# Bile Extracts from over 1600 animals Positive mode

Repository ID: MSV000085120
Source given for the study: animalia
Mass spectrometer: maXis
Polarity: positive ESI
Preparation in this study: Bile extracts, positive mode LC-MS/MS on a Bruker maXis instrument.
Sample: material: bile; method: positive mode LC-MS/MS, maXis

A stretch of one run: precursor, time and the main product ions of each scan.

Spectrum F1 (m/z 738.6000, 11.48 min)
SHORT (≤ 5 %): 430.914, 437.109, 534.939. MEDIUM (5–20 %): 134.999, 158.961, 270.962, 362.921, 670.476, 672.533, 672.593. TALL (> 20 %): 226.952, 670.612, 671.608.

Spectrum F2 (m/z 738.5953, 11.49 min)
SHORT (≤ 5 %): 671.467. MEDIUM (5–20 %): 158.957, 226.952, 670.459, 672.621. TALL (> 20 %): 670.608, 671.607.

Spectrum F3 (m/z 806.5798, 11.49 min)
SHORT (≤ 5 %): 176.067, 200.943, 294.945, 671.483. MEDIUM (5–20 %): 158.961, 270.974, 362.924, 671.521, 672.594. TALL (> 20 %): 226.953, 670.615, 671.609.

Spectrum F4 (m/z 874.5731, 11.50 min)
MEDIUM (5–20 %): 120.985, 175.032, 176.062, 203.067, 207.053, 216.914, 218.919, 243.929, 259.195, 268.951, 270.988, 272.967, 294.942, 298.031, 330.027, 333.008, 336.911, 356.112, 362.929, 430.909, 464.955, 465.225, 641.143, 670.483, 671.618. TALL (> 20 %): 158.964, 226.952, 670.612.

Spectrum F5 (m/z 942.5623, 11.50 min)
SHORT (≤ 5 %): 219.061, 301.120, 362.926, 532.910. MEDIUM (5–20 %): 226.866, 227.967, 270.975, 294.935, 430.909, 464.912, 670.608, 671.603. TALL (> 20 %): 158.965, 226.951.

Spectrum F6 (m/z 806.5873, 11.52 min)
MEDIUM (5–20 %): 149.017, 176.061, 190.972, 200.958, 227.957, 243.944, 270.975, 362.901, 362.951, 430.918, 465.215, 670.452, 670.507, 672.605, 674.574. TALL (> 20 %): 158.963, 226.952, 670.608, 671.568, 671.612.

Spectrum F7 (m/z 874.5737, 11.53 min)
SHORT (≤ 5 %): 227.945, 243.940, 310.993, 328.036, 362.949, 404.942. MEDIUM (5–20 %): 135.003, 216.927, 256.966, 268.963, 270.983, 336.912, 424.859, 430.897, 430.931, 670.610, 671.583, 671.616. TALL (> 20 %): 158.962, 226.952.

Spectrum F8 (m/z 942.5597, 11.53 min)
SHORT (≤ 5 %): 177.064, 216.909, 226.885. MEDIUM (5–20 %): 176.067, 227.947, 270.976, 294.940, 326.976, 329.243, 362.919, 430.922, 670.543, 671.614. TALL (> 20 %): 158.964, 226.952, 670.613.

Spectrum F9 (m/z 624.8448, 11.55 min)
SHORT (≤ 5 %): 219.070, 221.078, 246.995, 282.998, 331.943, 354.976, 477.941, 560.144. MEDIUM (5–20 %): 135.003, 158.966, 176.067, 200.953, 218.071, 218.917, 243.941, 264.267, 265.279, 413.934, 475.982, 540.009, 558.023, 621.916. TALL (> 20 %): 216.923, 226.952, 622.027, 623.030.

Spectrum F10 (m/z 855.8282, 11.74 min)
SHORT (≤ 5 %): 107.976, 162.049, 314.063, 446.982, 515.950, 581.288. MEDIUM (5–20 %): 158.963, 175.026, 175.960, 176.068, 200.949, 216.923, 270.984, 294.940, 311.923, 312.988, 362.828, 362.883, 362.924, 378.012, 379.869, 379.906, 430.903, 447.894, 653.361, 853.628. TALL (> 20 %): 226.951, 243.942.

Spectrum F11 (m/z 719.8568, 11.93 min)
MEDIUM (5–20 %): 107.967, 119.981, 158.938, 175.022, 175.040, 176.068, 227.947, 242.928, 244.048, 244.971, 246.997, 252.972, 256.968, 270.977, 294.948, 306.912, 309.034, 310.010, 360.307, 382.953, 447.054, 448.967, 460.320. TALL (> 20 %): 158.966, 226.951, 243.942, 312.041.

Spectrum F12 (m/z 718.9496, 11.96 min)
SHORT (≤ 5 %): 135.014, 172.980, 196.980, 200.943, 244.059, 246.128, 270.971, 311.011, 311.107, 336.940. MEDIUM (5–20 %): 120.985, 175.033, 175.950, 176.033, 176.067, 240.969, 243.023, 243.938, 294.944, 308.954, 312.027, 362.930. TALL (> 20 %): 158.963, 226.951.

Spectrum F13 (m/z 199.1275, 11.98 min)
SHORT (≤ 5 %): 123.005, 183.099. MEDIUM (5–20 %): 123.033, 153.048, 169.044, 182.094, 182.120, 183.118. TALL (> 20 %): 181.116.

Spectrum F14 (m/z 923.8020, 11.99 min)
MEDIUM (5–20 %): 134.997, 175.031, 176.059, 216.919, 227.956, 243.946, 270.985, 294.786, 294.937, 310.997, 311.925, 312.030, 314.025, 315.003, 336.925, 358.958, 362.927, 379.906, 380.900, 430.915, 444.936, 447.905, 474.955, 515.875, 516.021, 566.890. TALL (> 20 %): 158.959, 226.949.

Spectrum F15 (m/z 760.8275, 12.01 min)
SHORT (≤ 5 %): 160.996, 176.061, 177.042, 218.868, 284.916, 339.146, 349.999, 352.083, 422.887. MEDIUM (5–20 %): 134.976, 135.003, 216.879, 218.918, 227.953, 268.965, 270.980, 352.897, 355.173, 362.912, 413.872, 430.909. TALL (> 20 %): 158.966, 216.921, 226.948.

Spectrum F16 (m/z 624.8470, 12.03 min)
SHORT (≤ 5 %): 106.972, 217.080, 229.967, 230.012, 242.903, 290.940, 309.921, 393.982, 435.103, 582.988, 623.342. MEDIUM (5–20 %): 135.002, 158.917, 200.955, 218.912, 284.958, 475.981, 558.014, 610.592, 621.909. TALL (> 20 %): 158.960, 216.918, 226.950, 540.005, 622.021, 623.026.

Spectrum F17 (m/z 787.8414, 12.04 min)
MEDIUM (5–20 %): 107.962, 158.961, 172.979, 175.037, 176.051, 200.946, 226.918, 227.963, 243.914, 244.981, 256.952, 258.960, 270.980, 310.920, 311.008, 311.885, 312.038, 313.013, 313.044, 362.916, 362.941, 379.899, 381.038, 404.178, 430.918, 447.903. TALL (> 20 %): 226.949, 243.940.

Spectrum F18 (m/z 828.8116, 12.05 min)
MEDIUM (5–20 %): 107.962, 135.002, 176.062, 177.065, 200.950, 216.893, 218.917, 268.927, 270.969, 283.978, 284.912, 284.991, 294.929, 312.041, 336.887, 336.915, 352.898, 354.896, 362.915, 420.884, 422.874, 430.869, 430.899, 488.867, 490.871. TALL (> 20 %): 158.964, 216.924, 226.947.

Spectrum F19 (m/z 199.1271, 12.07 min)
MEDIUM (5–20 %): 123.034, 135.963, 153.088, 170.086, 173.035, 182.119. TALL (> 20 %): 169.073, 181.114.

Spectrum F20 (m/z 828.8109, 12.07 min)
SHORT (≤ 5 %): 135.000, 227.952, 404.899, 421.905, 422.886, 430.921. MEDIUM (5–20 %): 200.945, 218.915, 270.979, 294.937, 352.893, 362.921, 420.883. TALL (> 20 %): 158.962, 216.921, 226.951.

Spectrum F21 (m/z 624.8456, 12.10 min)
SHORT (≤ 5 %): 135.004, 331.957, 413.990. MEDIUM (5–20 %): 200.946, 218.922, 219.936, 294.936, 475.993, 477.962, 477.994, 540.014, 558.018. TALL (> 20 %): 158.964, 216.923, 226.951, 621.957, 622.033, 623.029.

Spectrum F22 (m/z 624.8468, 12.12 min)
SHORT (≤ 5 %): 287.936, 455.972, 475.992. MEDIUM (5–20 %): 200.953, 218.909, 294.938, 351.953, 477.993, 539.999, 621.886. TALL (> 20 %): 158.963, 216.924, 226.952, 622.029, 623.035.

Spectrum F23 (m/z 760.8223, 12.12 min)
SHORT (≤ 5 %): 243.940, 357.891, 430.914. MEDIUM (5–20 %): 200.951, 218.918, 270.973, 284.909, 287.972, 294.940, 336.931, 352.870, 352.893, 353.911, 354.894, 362.924, 420.870, 422.880. TALL (> 20 %): 158.963, 216.921, 226.951.

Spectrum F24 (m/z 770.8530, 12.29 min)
MEDIUM (5–20 %): 158.963, 362.925, 430.916. TALL (> 20 %): 226.951.

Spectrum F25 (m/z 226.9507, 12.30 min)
SHORT (≤ 5 %): 133.970, 144.980, 159.065. MEDIUM (5–20 %): 132.961, 150.965, 164.954, 172.103, 172.987, 174.982, 186.005. TALL (> 20 %): 162.992, 164.992.

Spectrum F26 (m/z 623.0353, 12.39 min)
SHORT (≤ 5 %): 248.979, 371.969, 559.016. MEDIUM (5–20 %): 269.934, 287.943, 289.941, 329.956, 331.952, 349.968, 351.952, 353.947, 354.941, 373.970, 393.969, 411.986, 413.979, 415.972, 457.989, 477.904, 478.989, 520.005, 541.006. TALL (> 20 %): 455.983, 475.995, 477.988, 540.006, 558.011, 623.034.

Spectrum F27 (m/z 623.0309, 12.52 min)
SHORT (≤ 5 %): 269.934, 353.956, 559.008. MEDIUM (5–20 %): 289.938, 331.950, 351.961, 413.974, 415.971, 457.979, 478.983, 541.009. TALL (> 20 %): 393.967, 455.987, 475.992, 477.990, 540.005, 558.021, 623.033.

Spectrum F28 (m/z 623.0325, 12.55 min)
SHORT (≤ 5 %): 168.003, 269.939, 290.922, 291.940, 353.955, 395.964, 559.025. MEDIUM (5–20 %): 287.948, 289.941, 329.958, 331.950, 351.957, 413.978, 415.973, 455.990, 457.982, 475.994, 478.981, 541.005. TALL (> 20 %): 393.969, 477.989, 540.006, 558.016, 623.032.

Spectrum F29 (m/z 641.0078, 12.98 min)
TALL (> 20 %): 410.239, 485.692, 557.852, 602.010, 602.040, 603.017.

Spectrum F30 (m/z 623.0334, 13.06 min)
SHORT (≤ 5 %): 269.938, 329.959, 352.944, 395.965, 478.988, 559.019. MEDIUM (5–20 %): 289.942, 331.952, 351.960, 353.958, 413.977, 415.972, 455.990, 457.981, 541.011. TALL (> 20 %): 393.969, 475.993, 477.989, 540.007, 558.015, 623.032.

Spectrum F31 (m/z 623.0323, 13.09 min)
SHORT (≤ 5 %): 125.990, 269.936, 291.941, 329.959, 333.950, 353.954, 395.965, 411.981, 416.967. MEDIUM (5–20 %): 287.947, 289.944, 290.930, 331.955, 351.962, 413.976, 415.974, 457.982, 478.991, 541.010. TALL (> 20 %): 393.971, 455.987, 475.993, 477.989, 540.007, 558.017, 623.031.

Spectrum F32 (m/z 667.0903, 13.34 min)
MEDIUM (5–20 %): 540.006, 622.992. TALL (> 20 %): 622.027, 623.036.

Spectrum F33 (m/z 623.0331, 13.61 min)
SHORT (≤ 5 %): 125.990, 269.938, 290.929, 291.939, 311.947, 395.968, 559.018. MEDIUM (5–20 %): 289.942, 329.955, 331.954, 351.959, 353.958, 413.977, 415.975, 457.981, 478.984, 541.006. TALL (> 20 %): 393.968, 455.988, 475.993, 477.989, 540.006, 558.018, 623.033.

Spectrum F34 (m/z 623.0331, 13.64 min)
SHORT (≤ 5 %): 290.929, 291.941, 329.956, 333.949, 373.962, 395.963. MEDIUM (5–20 %): 287.946, 289.945, 331.951, 351.960, 353.956, 413.977, 415.974, 455.985, 457.982, 478.985, 541.010. TALL (> 20 %): 393.971, 475.994, 477.990, 540.007, 558.018, 623.033.
